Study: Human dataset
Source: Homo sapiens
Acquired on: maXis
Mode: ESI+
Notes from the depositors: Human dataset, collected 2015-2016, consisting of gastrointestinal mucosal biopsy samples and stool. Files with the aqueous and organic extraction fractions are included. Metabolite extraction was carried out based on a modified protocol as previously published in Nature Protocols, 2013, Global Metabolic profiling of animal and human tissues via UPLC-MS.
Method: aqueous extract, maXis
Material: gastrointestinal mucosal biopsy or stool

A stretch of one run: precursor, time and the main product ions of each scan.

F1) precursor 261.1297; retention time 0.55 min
# Product m/z, int
118.919, 7.1
131.915, 7.2
135.058, 7.8
136.063, 16.8
148.060, 14.1
150.070, 7.2
175.118, 7.5
180.907, 11.4
192.963, 7.5
196.160, 7.0
197.954, 11.7
233.874, 9.0
250.875, 11.2
261.129, 100.0

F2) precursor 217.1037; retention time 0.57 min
# Product m/z, int
74.950, 16.1
96.966, 13.6
103.052, 13.6
120.062, 16.1
134.958, 24.1
151.100, 16.4
158.932, 13.4
166.018, 13.6
170.912, 27.7
175.925, 14.5
180.905, 20.8
188.923, 22.9
210.903, 13.4
217.105, 100.0

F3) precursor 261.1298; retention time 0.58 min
# Product m/z, int
97.965, 6.0
108.045, 5.8
120.081, 11.2
136.062, 15.1
143.047, 6.1
148.063, 9.6
178.074, 6.1
187.025, 5.9
190.947, 6.2
192.996, 6.5
219.046, 6.2
250.884, 7.6
251.107, 7.1
261.129, 100.0

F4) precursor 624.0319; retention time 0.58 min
# Product m/z, int
393.969, 3.0
475.991, 3.2
477.987, 5.4
540.004, 11.4
558.014, 3.7
622.029, 100.0

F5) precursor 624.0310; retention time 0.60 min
# Product m/z, int
477.988, 4.8
540.004, 10.8
558.014, 3.4
622.029, 100.0

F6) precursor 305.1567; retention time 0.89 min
# Product m/z, int
113.869, 7.5
152.041, 7.6
184.860, 8.1
185.080, 20.8
186.089, 28.5
188.013, 9.6
201.082, 7.7
201.869, 8.0
206.027, 17.6
223.060, 11.1
226.889, 8.2
228.871, 7.6
233.058, 8.0
305.157, 100.0

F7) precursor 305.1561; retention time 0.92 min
# Product m/z, int
95.022, 5.7
135.080, 5.5
141.955, 6.0
144.993, 5.5
185.106, 5.5
186.021, 8.1
186.086, 12.7
206.025, 6.5
218.155, 5.6
223.054, 11.4
224.064, 9.9
263.939, 5.6
265.990, 6.1
305.156, 100.0

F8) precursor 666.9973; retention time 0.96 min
# Product m/z, int
136.061, 3.5
295.933, 3.4
332.020, 4.0
384.184, 3.5
395.989, 3.4
457.982, 3.4
477.989, 7.1
540.002, 13.6
558.007, 5.2
559.038, 3.3
602.010, 4.6
621.581, 5.1
622.025, 100.0
623.030, 18.9

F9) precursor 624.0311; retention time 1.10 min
# Product m/z, int
393.969, 3.3
475.992, 3.0
477.987, 4.4
540.004, 12.1
558.014, 4.1
622.029, 100.0

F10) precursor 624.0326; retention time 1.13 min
# Product m/z, int
393.969, 3.3
475.992, 3.1
477.988, 5.1
540.004, 12.3
558.015, 3.9
622.029, 100.0

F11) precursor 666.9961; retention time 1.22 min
# Product m/z, int
475.993, 3.0
539.999, 10.8
558.013, 7.4
622.026, 100.0
623.029, 14.7
624.030, 3.3

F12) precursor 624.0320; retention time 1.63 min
# Product m/z, int
393.969, 3.1
477.987, 5.4
540.004, 12.4
558.014, 3.9
622.029, 100.0

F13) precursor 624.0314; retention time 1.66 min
# Product m/z, int
393.968, 3.7
477.988, 5.4
540.005, 12.8
558.015, 4.0
622.029, 100.0

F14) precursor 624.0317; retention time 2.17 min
# Product m/z, int
475.992, 3.1
477.988, 5.4
540.004, 12.3
558.015, 4.1
622.029, 100.0

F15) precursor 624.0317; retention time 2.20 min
# Product m/z, int
393.969, 3.5
477.988, 5.0
540.004, 11.9
558.014, 4.1
622.029, 100.0

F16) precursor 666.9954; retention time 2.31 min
# Product m/z, int
195.951, 7.2
235.965, 7.2
283.128, 7.2
291.938, 7.0
334.949, 7.6
367.289, 7.0
524.049, 6.9
540.000, 19.8
550.209, 9.7
602.026, 16.1
622.025, 100.0
623.030, 18.4
623.192, 8.0
647.974, 7.0

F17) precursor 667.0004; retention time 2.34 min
# Product m/z, int
116.073, 4.7
329.953, 5.3
477.112, 5.0
520.796, 4.9
540.009, 13.5
558.015, 10.8
562.008, 4.8
581.982, 9.0
602.021, 5.6
622.026, 100.0
622.105, 7.7
622.146, 5.3
623.021, 15.9
624.020, 6.3

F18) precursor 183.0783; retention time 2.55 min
# Product m/z, int
97.969, 100.0
98.959, 9.4
98.975, 7.9
100.934, 16.0
109.066, 8.3
113.960, 24.3
115.940, 7.8
118.942, 9.8
124.063, 10.5
141.958, 14.0
145.017, 8.1
162.014, 7.8
162.908, 9.4
162.931, 7.3

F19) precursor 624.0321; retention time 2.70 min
# Product m/z, int
477.988, 4.4
540.005, 12.2
558.015, 3.9
622.029, 100.0

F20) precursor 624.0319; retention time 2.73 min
# Product m/z, int
477.988, 4.5
540.004, 10.5
558.014, 3.5
622.029, 100.0

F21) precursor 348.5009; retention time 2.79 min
# Product m/z, int
136.061, 97.8
136.080, 74.7
145.065, 71.4
152.891, 70.3
163.106, 71.4
169.135, 74.7
173.055, 100.0
197.943, 75.8
212.054, 70.3
220.065, 79.1
250.874, 73.6
261.824, 72.5
303.174, 81.3
311.176, 78.0

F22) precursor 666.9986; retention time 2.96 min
# Product m/z, int
136.063, 8.9
373.660, 6.1
455.077, 6.1
455.679, 5.9
467.427, 6.8
478.007, 7.5
501.202, 8.3
558.009, 6.0
602.013, 11.5
617.767, 6.1
621.692, 6.1
622.026, 100.0
622.906, 7.9
623.032, 13.3

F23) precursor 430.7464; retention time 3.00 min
# Product m/z, int
120.080, 19.3
129.102, 22.0
130.087, 25.3
136.075, 50.4
147.111, 15.4
155.081, 73.1
156.081, 15.6
169.133, 100.0
170.137, 13.7
175.122, 14.3
197.129, 28.7
230.147, 21.3
248.161, 23.2
318.143, 31.3

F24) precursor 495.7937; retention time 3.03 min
# Product m/z, int
129.101, 39.1
147.112, 21.4
171.074, 28.0
185.089, 34.1
189.087, 25.8
199.180, 100.0
227.174, 29.5
228.177, 23.3
244.129, 37.5
261.157, 22.8
272.124, 27.2
283.138, 24.5
355.163, 26.9
373.169, 26.4

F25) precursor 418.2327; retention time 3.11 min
# Product m/z, int
129.102, 63.9
136.075, 100.0
137.082, 17.4
141.066, 12.6
147.110, 15.6
155.079, 15.7
185.122, 13.3
193.095, 19.1
221.097, 13.2
230.152, 14.9
237.127, 14.1
248.158, 16.9
311.203, 14.6
357.205, 12.6

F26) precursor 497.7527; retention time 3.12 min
# Product m/z, int
129.104, 27.1
143.081, 18.2
173.127, 100.0
175.115, 27.3
183.142, 24.7
191.085, 34.3
201.121, 39.7
219.078, 28.4
288.154, 23.6
302.144, 18.9
319.173, 21.9
373.176, 18.4
406.185, 19.1
439.165, 17.4

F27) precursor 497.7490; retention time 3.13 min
# Product m/z, int
129.101, 33.3
143.082, 93.2
158.091, 45.1
159.114, 31.2
173.128, 100.0
175.119, 27.9
187.109, 27.7
201.122, 55.3
219.077, 45.6
245.124, 27.7
288.101, 33.3
302.143, 25.3
373.185, 27.4
390.208, 23.6

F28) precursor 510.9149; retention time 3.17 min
# Product m/z, int
110.071, 91.3
127.088, 54.3
129.102, 64.5
136.076, 99.0
141.066, 40.5
155.080, 100.0
169.101, 44.7
173.091, 43.2
175.117, 68.8
185.130, 40.2
199.107, 54.1
209.101, 60.5
366.192, 41.2
488.280, 77.9

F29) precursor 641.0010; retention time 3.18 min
# Product m/z, int
127.086, 36.5
129.068, 34.9
129.102, 54.2
155.081, 31.4
173.126, 28.6
197.127, 33.8
199.107, 56.8
227.103, 50.8
230.148, 35.6
258.143, 32.3
572.317, 39.7
602.017, 100.0
620.843, 32.3
621.344, 59.9

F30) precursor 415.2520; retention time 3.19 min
# Product m/z, int
127.087, 20.4
129.102, 67.3
136.075, 100.0
147.112, 24.3
155.081, 68.3
192.101, 31.5
193.096, 52.7
202.081, 14.7
224.101, 15.6
230.151, 30.1
237.121, 16.1
248.159, 33.3
265.117, 20.1
318.140, 22.9

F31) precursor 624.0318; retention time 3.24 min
# Product m/z, int
475.992, 3.1
477.988, 4.5
540.005, 11.1
558.014, 4.0
622.029, 100.0

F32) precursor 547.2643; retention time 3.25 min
# Product m/z, int
127.084, 18.7
129.104, 100.0
130.106, 25.5
152.055, 19.3
155.079, 18.7
172.110, 31.1
181.128, 18.1
199.107, 68.3
209.090, 19.3
227.100, 52.0
228.104, 33.9
309.195, 18.9
338.140, 18.1
409.124, 18.5

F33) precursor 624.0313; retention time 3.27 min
# Product m/z, int
393.968, 3.1
477.987, 4.7
540.004, 10.2
558.013, 3.8
622.028, 100.0

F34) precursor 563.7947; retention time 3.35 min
# Product m/z, int
129.102, 100.0
155.080, 82.1
169.098, 63.4
197.127, 38.7
201.068, 79.8
226.117, 34.8
227.101, 83.4
230.152, 48.6
250.119, 43.4
257.161, 43.2
258.143, 42.4
268.127, 45.3
275.169, 35.0
504.303, 34.4

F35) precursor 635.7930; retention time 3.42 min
# Product m/z, int
120.081, 100.0
158.091, 16.7
175.118, 22.2
207.112, 17.5
209.090, 15.8
215.116, 18.4
226.117, 19.8
276.133, 21.6
286.115, 22.4
304.129, 14.8
330.182, 14.2
360.198, 14.7
417.221, 21.9
504.254, 25.0

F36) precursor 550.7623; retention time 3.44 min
# Product m/z, int
127.084, 32.0
129.102, 81.3
155.082, 56.4
169.097, 49.6
177.032, 51.1
181.093, 30.0
183.151, 36.8
195.077, 39.9
199.107, 53.8
201.124, 33.4
209.093, 38.3
227.100, 100.0
231.045, 30.8
433.227, 31.0

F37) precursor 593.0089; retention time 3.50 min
# Product m/z, int
110.073, 10.2
129.103, 8.1
147.109, 4.1
164.972, 3.4
226.118, 4.7
230.112, 3.4
230.148, 3.6
260.110, 3.5
307.002, 100.0
308.004, 14.4
308.998, 52.2
309.999, 4.1
360.985, 4.3
388.650, 3.1

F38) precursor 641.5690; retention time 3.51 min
# Product m/z, int
115.084, 33.5
129.103, 98.6
155.080, 41.1
183.148, 30.6
198.124, 28.0
199.109, 100.0
216.134, 84.3
226.118, 70.3
227.104, 36.4
256.162, 41.6
297.194, 59.6
315.202, 87.4
355.192, 36.8
611.348, 29.7

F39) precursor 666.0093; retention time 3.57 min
# Product m/z, int
129.104, 31.3
155.083, 49.7
156.013, 23.5
169.132, 26.8
199.107, 27.6
201.070, 24.7
226.116, 37.2
227.103, 81.2
268.126, 28.5
326.162, 26.7
415.735, 35.1
492.780, 63.1
609.278, 22.0
622.023, 100.0

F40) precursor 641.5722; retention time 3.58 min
# Product m/z, int
115.086, 22.0
129.102, 100.0
155.080, 23.2
181.096, 16.6
198.122, 23.7
199.106, 51.6
209.092, 17.5
216.134, 82.6
226.118, 41.0
227.101, 43.3
256.165, 25.5
297.190, 24.7
315.203, 62.4
498.265, 16.3

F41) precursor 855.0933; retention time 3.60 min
# Product m/z, int
129.102, 56.6
198.124, 27.1
199.105, 35.8
216.132, 100.0
226.118, 73.4
227.100, 23.3
256.164, 24.3
280.165, 20.1
297.189, 38.0
315.202, 71.3
316.203, 32.5
481.272, 20.5
498.262, 24.1
540.317, 26.9

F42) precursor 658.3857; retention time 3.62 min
# Product m/z, int
112.085, 6.3
129.101, 5.7
147.073, 12.3
225.123, 11.8
227.102, 5.4
243.134, 5.5
253.165, 21.2
260.157, 7.2
371.239, 5.5
399.235, 15.4
400.233, 5.5
467.305, 6.3
512.318, 6.6
658.385, 100.0

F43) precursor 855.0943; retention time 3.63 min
# Product m/z, int
129.102, 38.9
168.064, 19.2
198.122, 25.3
216.133, 100.0
217.137, 20.0
226.116, 35.8
227.101, 31.6
254.151, 22.3
256.170, 37.3
297.192, 38.3
315.200, 62.5
316.200, 22.5
352.154, 21.3
707.819, 22.7

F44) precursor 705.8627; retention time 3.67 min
# Product m/z, int
129.102, 52.2
171.075, 15.6
207.112, 100.0
213.086, 17.0
235.107, 50.5
242.112, 17.7
304.128, 18.2
313.184, 16.1
322.139, 18.4
387.162, 16.6
405.172, 19.5
458.201, 20.8
545.303, 37.8
646.348, 30.2

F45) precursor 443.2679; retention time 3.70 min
# Product m/z, int
129.101, 100.0
130.086, 30.9
143.117, 97.8
147.112, 56.4
152.060, 34.6
173.130, 63.4
184.107, 32.2
185.092, 57.7
212.101, 33.2
228.133, 35.6
230.109, 38.4
262.139, 35.6
382.208, 43.6
432.242, 43.8

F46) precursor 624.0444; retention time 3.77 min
# Product m/z, int
477.998, 5.0
540.016, 12.0
558.027, 3.6
622.042, 100.0

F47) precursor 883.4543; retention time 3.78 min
# Product m/z, int
129.105, 84.0
169.137, 60.3
197.131, 75.9
199.113, 85.0
201.077, 36.5
216.140, 89.6
226.121, 49.4
227.108, 86.7
297.196, 51.6
326.176, 60.1
621.329, 37.6
720.873, 55.0
755.412, 68.4
883.453, 100.0

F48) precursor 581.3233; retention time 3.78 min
# Product m/z, int
129.105, 100.0
136.078, 33.0
155.085, 21.5
183.151, 23.0
187.076, 21.3
199.110, 40.0
209.096, 21.1
227.107, 56.1
228.172, 23.8
242.118, 34.3
318.154, 21.3
329.220, 24.9
399.155, 20.7
401.195, 19.6

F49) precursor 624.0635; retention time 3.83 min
# Product m/z, int
393.989, 3.5
476.017, 3.1
478.012, 4.9
540.032, 10.8
558.041, 4.4
622.060, 100.0

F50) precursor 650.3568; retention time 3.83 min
# Product m/z, int
120.086, 90.5
129.108, 100.0
136.082, 63.2
156.085, 49.2
181.105, 80.3
209.101, 88.9
227.115, 42.2
230.160, 42.2
259.096, 41.9
349.142, 46.2
356.156, 67.0
357.155, 41.1
452.236, 76.5
565.318, 54.1

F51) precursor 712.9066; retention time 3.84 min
# Product m/z, int
102.059, 11.9
129.108, 100.0
130.113, 13.8
167.089, 11.3
183.158, 19.0
187.082, 11.9
199.117, 15.3
213.094, 17.7
216.143, 20.0
217.092, 16.2
226.129, 27.3
240.145, 21.2
244.141, 14.1
544.235, 14.8

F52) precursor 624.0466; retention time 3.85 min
# Product m/z, int
393.978, 3.3
477.998, 4.7
540.017, 11.8
558.026, 4.0
622.042, 100.0

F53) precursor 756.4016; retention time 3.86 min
# Product m/z, int
129.105, 100.0
189.093, 23.8
198.128, 26.4
199.112, 51.3
226.124, 34.3
227.108, 46.6
227.144, 25.3
242.118, 39.7
297.192, 38.5
315.206, 49.7
329.156, 33.4
347.157, 29.8
382.178, 34.1
400.191, 42.4

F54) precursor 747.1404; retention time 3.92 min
# Product m/z, int
129.103, 100.0
155.079, 65.2
173.126, 27.5
201.125, 28.1
226.123, 28.5
227.106, 39.1
230.150, 37.5
268.128, 46.4
370.697, 38.0
393.206, 41.9
492.279, 71.1
643.338, 27.5
646.350, 38.4
740.391, 72.7

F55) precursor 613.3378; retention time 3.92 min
# Product m/z, int
129.101, 33.3
136.076, 22.6
155.082, 15.7
199.109, 26.1
226.116, 13.5
227.105, 12.0
303.048, 95.3
304.053, 31.6
318.148, 11.0
339.199, 12.9
343.225, 11.8
565.304, 12.6
566.293, 18.2
613.335, 100.0

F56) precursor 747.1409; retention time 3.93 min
# Product m/z, int
129.102, 95.2
136.074, 39.0
227.099, 35.3
237.119, 39.2
268.127, 34.4
286.136, 40.4
370.699, 64.1
393.214, 40.6
474.272, 36.9
492.280, 53.2
493.281, 40.6
547.287, 44.6
740.390, 100.0
741.392, 51.1

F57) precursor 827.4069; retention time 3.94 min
# Product m/z, int
129.102, 100.0
136.074, 40.4
169.133, 50.0
197.126, 40.1
199.106, 27.8
227.099, 32.6
230.149, 31.2
231.041, 36.8
369.178, 31.1
492.278, 71.5
493.279, 32.8
547.281, 36.3
658.336, 28.3
755.386, 64.9

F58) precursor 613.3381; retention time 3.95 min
# Product m/z, int
129.102, 81.0
136.074, 60.1
155.080, 81.2
199.109, 42.6
226.118, 61.4
227.102, 42.8
230.147, 43.7
303.047, 88.2
304.052, 34.0
339.198, 33.8
468.242, 33.5
565.296, 72.6
566.294, 35.0
613.337, 100.0

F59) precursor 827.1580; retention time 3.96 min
# Product m/z, int
129.102, 100.0
136.075, 34.8
155.081, 22.6
192.101, 22.9
226.118, 22.5
230.149, 40.4
237.121, 45.7
265.116, 26.3
378.197, 24.2
492.280, 60.0
547.287, 20.5
601.313, 21.0
755.388, 56.2
756.395, 22.5

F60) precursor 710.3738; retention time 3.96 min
# Product m/z, int
129.102, 100.0
139.088, 27.2
147.112, 27.4
155.080, 28.0
169.132, 31.6
197.128, 44.6
213.087, 27.2
226.116, 29.3
230.149, 29.3
240.130, 36.6
312.158, 27.8
415.731, 29.3
492.771, 32.6
494.266, 29.1

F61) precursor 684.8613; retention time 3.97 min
# Product m/z, int
129.065, 31.7
129.101, 100.0
136.074, 32.9
169.133, 40.2
197.128, 65.8
227.104, 38.9
312.153, 38.9
375.175, 34.9
378.203, 41.7
419.188, 40.2
466.228, 34.7
601.326, 45.4
622.028, 30.7
646.349, 33.9

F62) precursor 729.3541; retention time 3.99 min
# Product m/z, int
129.102, 52.3
136.075, 36.6
155.081, 33.7
169.133, 100.0
197.127, 97.9
199.106, 23.3
227.099, 28.7
252.136, 34.7
296.201, 32.5
323.168, 27.0
378.201, 30.7
378.697, 22.7
601.315, 28.4
658.338, 26.7

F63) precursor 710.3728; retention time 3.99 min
# Product m/z, int
120.081, 54.4
129.102, 100.0
155.083, 31.9
169.132, 27.6
197.127, 67.9
213.090, 25.0
227.099, 37.5
230.146, 38.8
240.132, 26.0
256.166, 26.2
318.142, 24.9
438.241, 31.1
485.244, 25.2
492.774, 36.0

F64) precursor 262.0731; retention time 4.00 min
# Product m/z, int
94.064, 8.5
112.036, 9.3
114.041, 8.2
119.084, 7.6
128.020, 8.6
128.051, 9.0
150.987, 8.7
156.049, 13.5
170.080, 100.0
171.083, 21.8
202.095, 7.9
217.071, 8.1
234.907, 7.8
240.962, 7.9

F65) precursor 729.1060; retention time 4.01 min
# Product m/z, int
129.102, 37.4
136.076, 27.9
155.081, 42.3
167.083, 30.6
169.132, 88.5
197.129, 100.0
199.108, 26.5
227.102, 30.2
290.164, 25.6
296.195, 39.7
378.198, 54.5
419.188, 26.7
466.227, 31.7
658.342, 33.4

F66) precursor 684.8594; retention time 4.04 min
# Product m/z, int
120.078, 43.2
129.103, 50.9
155.082, 56.2
186.088, 43.0
199.109, 65.1
226.120, 53.8
227.102, 55.5
242.186, 36.9
245.126, 89.2
246.129, 39.8
339.200, 42.5
405.236, 37.1
622.022, 100.0
684.850, 39.6

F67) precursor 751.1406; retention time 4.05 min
# Product m/z, int
129.101, 100.0
136.076, 27.2
167.081, 28.3
171.112, 29.6
227.102, 43.8
268.131, 23.3
312.155, 22.9
323.165, 32.6
378.200, 35.3
492.277, 54.5
493.290, 23.0
602.018, 26.6
658.332, 28.1
729.937, 29.9

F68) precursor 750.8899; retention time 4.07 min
# Product m/z, int
129.102, 79.2
136.075, 52.9
155.080, 62.6
199.105, 56.2
230.150, 45.7
240.130, 46.9
250.117, 40.0
268.128, 35.3
378.198, 39.6
393.209, 36.7
492.277, 100.0
493.286, 31.4
547.281, 37.3
658.331, 30.6

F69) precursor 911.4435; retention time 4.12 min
# Product m/z, int
129.103, 47.5
185.131, 46.3
200.180, 45.7
202.082, 49.8
269.161, 56.2
287.169, 77.0
297.154, 85.6
298.161, 37.0
315.165, 100.0
341.182, 76.3
410.236, 42.9
428.247, 55.7
577.266, 40.0
911.448, 45.7

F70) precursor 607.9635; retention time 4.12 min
# Product m/z, int
129.101, 36.6
136.075, 33.8
158.090, 25.5
173.127, 23.7
202.082, 28.0
237.122, 32.0
258.142, 24.7
269.161, 30.9
287.165, 41.8
315.164, 27.6
409.210, 22.3
490.235, 71.5
577.265, 100.0
578.263, 22.4

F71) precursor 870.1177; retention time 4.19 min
# Product m/z, int
136.074, 26.0
138.055, 17.2
169.132, 56.6
197.128, 100.0
201.121, 17.6
227.101, 31.1
296.192, 47.4
318.147, 28.0
419.200, 20.2
519.803, 18.0
547.275, 21.3
646.350, 22.7
755.394, 37.9
756.397, 24.0

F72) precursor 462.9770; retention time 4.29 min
# Product m/z, int
110.071, 100.0
120.081, 60.4
130.086, 17.1
136.075, 74.1
166.059, 25.2
179.094, 17.0
193.096, 23.4
207.123, 22.3
212.112, 18.2
235.120, 23.6
236.116, 15.3
237.122, 58.8
257.137, 18.3
264.105, 19.9

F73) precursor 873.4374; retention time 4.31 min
# Product m/z, int
207.111, 100.0
235.108, 61.2
242.112, 77.0
304.126, 34.7
322.134, 39.2
329.146, 42.6
405.176, 38.5
458.201, 38.7
476.212, 58.6
545.229, 57.9
581.252, 38.2
598.254, 32.2
616.268, 52.5
634.281, 78.5

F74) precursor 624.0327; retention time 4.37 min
# Product m/z, int
393.969, 3.7
475.992, 3.2
477.987, 5.7
540.005, 12.8
558.015, 4.2
622.029, 100.0

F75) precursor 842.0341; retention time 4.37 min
# Product m/z, int
120.080, 24.8
129.101, 17.3
136.075, 100.0
189.123, 19.2
205.098, 24.1
226.119, 17.9
227.099, 20.1
227.118, 21.2
228.099, 22.5
320.698, 18.1
487.285, 17.2
640.370, 37.0
657.741, 17.3
727.412, 21.2

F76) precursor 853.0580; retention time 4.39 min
# Product m/z, int
104.052, 91.8
235.057, 49.1
238.116, 58.4
256.129, 47.6
258.090, 45.5
292.078, 76.3
305.098, 87.5
408.107, 63.4
431.140, 43.8
465.130, 100.0
466.130, 65.1
536.160, 52.6
768.892, 63.4
769.385, 56.7

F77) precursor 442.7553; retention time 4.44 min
# Product m/z, int
104.054, 21.5
129.102, 41.3
141.101, 32.8
143.081, 24.3
155.083, 40.7
183.108, 17.7
201.122, 100.0
202.128, 21.7
213.085, 69.8
227.160, 23.4
228.174, 19.3
249.143, 19.0
283.177, 23.4
383.248, 17.5

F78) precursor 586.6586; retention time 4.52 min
# Product m/z, int
120.080, 48.6
129.102, 100.0
183.150, 18.3
186.085, 18.2
199.108, 17.2
226.118, 35.4
227.101, 27.8
233.162, 38.2
311.206, 18.0
339.199, 19.4
355.158, 17.8
389.252, 15.4
413.165, 15.9
566.365, 16.1

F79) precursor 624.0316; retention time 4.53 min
# Product m/z, int
393.969, 3.2
477.988, 4.7
540.004, 11.5
558.014, 3.8
622.029, 100.0

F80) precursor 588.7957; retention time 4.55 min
# Product m/z, int
120.080, 89.0
129.102, 100.0
155.082, 39.7
186.087, 38.0
187.069, 35.0
204.097, 33.2
226.117, 53.3
227.102, 36.6
233.163, 60.3
242.183, 24.5
311.209, 27.1
413.164, 26.5
536.324, 31.5
588.799, 27.1

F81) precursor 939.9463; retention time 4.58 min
# Product m/z, int
129.102, 100.0
199.109, 37.9
216.135, 30.9
227.103, 71.5
310.140, 25.3
315.199, 39.8
328.150, 72.3
329.150, 29.3
346.161, 42.4
475.218, 74.1
476.220, 27.3
493.228, 62.4
534.258, 28.9
606.307, 42.5

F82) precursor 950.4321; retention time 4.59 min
# Product m/z, int
129.104, 100.0
136.073, 29.5
155.083, 43.9
169.135, 27.5
183.152, 30.1
199.107, 100.0
216.134, 33.3
227.100, 65.1
228.135, 29.8
230.147, 65.1
314.149, 28.0
315.201, 35.4
343.229, 43.2
950.429, 47.2

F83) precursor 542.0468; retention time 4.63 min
# Product m/z, int
120.081, 100.0
121.083, 17.8
129.101, 98.8
155.082, 29.5
226.118, 61.3
227.102, 46.4
233.161, 31.6
242.185, 29.4
304.163, 33.1
309.146, 19.1
339.202, 23.0
370.156, 19.1
389.249, 28.8
417.249, 30.0

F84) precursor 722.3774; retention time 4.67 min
# Product m/z, int
120.081, 30.0
129.102, 100.0
183.148, 23.3
187.073, 50.2
197.128, 32.4
198.126, 23.1
199.106, 72.7
200.108, 23.5
201.120, 26.3
209.092, 21.4
226.116, 44.7
227.104, 77.5
231.148, 23.5
311.206, 21.8

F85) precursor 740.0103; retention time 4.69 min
# Product m/z, int
129.102, 100.0
130.105, 22.4
136.076, 39.0
169.133, 16.5
177.029, 17.0
183.151, 17.3
199.107, 27.0
225.120, 15.7
226.118, 20.1
227.102, 42.5
316.109, 14.6
324.153, 14.8
355.196, 22.2
566.361, 18.5

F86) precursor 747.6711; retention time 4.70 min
# Product m/z, int
129.101, 100.0
130.048, 20.6
187.071, 22.6
199.108, 25.1
226.117, 22.0
227.101, 35.9
230.148, 20.0
295.177, 21.1
318.145, 23.1
325.160, 22.9
360.103, 33.2
415.189, 23.5
593.312, 20.2
664.034, 21.8

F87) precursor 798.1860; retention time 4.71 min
# Product m/z, int
120.078, 37.3
129.102, 100.0
155.080, 21.7
183.146, 21.7
199.107, 73.4
226.115, 35.2
227.101, 68.5
230.150, 34.1
242.113, 26.3
326.167, 38.2
339.197, 25.8
355.159, 33.9
565.301, 22.1
713.921, 21.2

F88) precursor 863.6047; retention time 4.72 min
# Product m/z, int
120.079, 21.2
129.102, 100.0
136.074, 18.6
155.080, 19.6
183.148, 23.4
197.126, 19.4
199.106, 42.4
227.102, 52.4
228.173, 17.9
230.150, 16.2
242.182, 18.5
311.204, 23.0
430.188, 24.6
566.364, 25.3

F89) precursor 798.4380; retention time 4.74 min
# Product m/z, int
120.079, 26.4
129.102, 100.0
155.083, 21.6
186.089, 13.6
197.129, 12.3
199.107, 33.7
226.150, 14.1
227.102, 43.5
228.170, 15.4
242.115, 16.9
297.189, 12.0
355.153, 13.0
355.196, 19.4
430.189, 28.5

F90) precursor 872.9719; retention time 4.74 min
# Product m/z, int
129.102, 100.0
136.074, 52.4
155.082, 38.5
169.133, 35.5
186.087, 23.7
199.106, 52.9
227.102, 71.4
230.149, 29.2
256.165, 28.1
297.190, 21.0
311.205, 24.0
341.146, 29.7
565.290, 33.8
566.356, 23.0

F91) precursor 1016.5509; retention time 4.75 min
# Product m/z, int
120.080, 23.9
129.101, 100.0
136.076, 46.8
155.079, 23.0
199.109, 32.7
216.134, 21.0
227.102, 47.2
242.118, 18.2
297.192, 19.4
318.141, 25.7
430.194, 29.1
483.286, 18.8
547.275, 21.6
995.540, 18.3
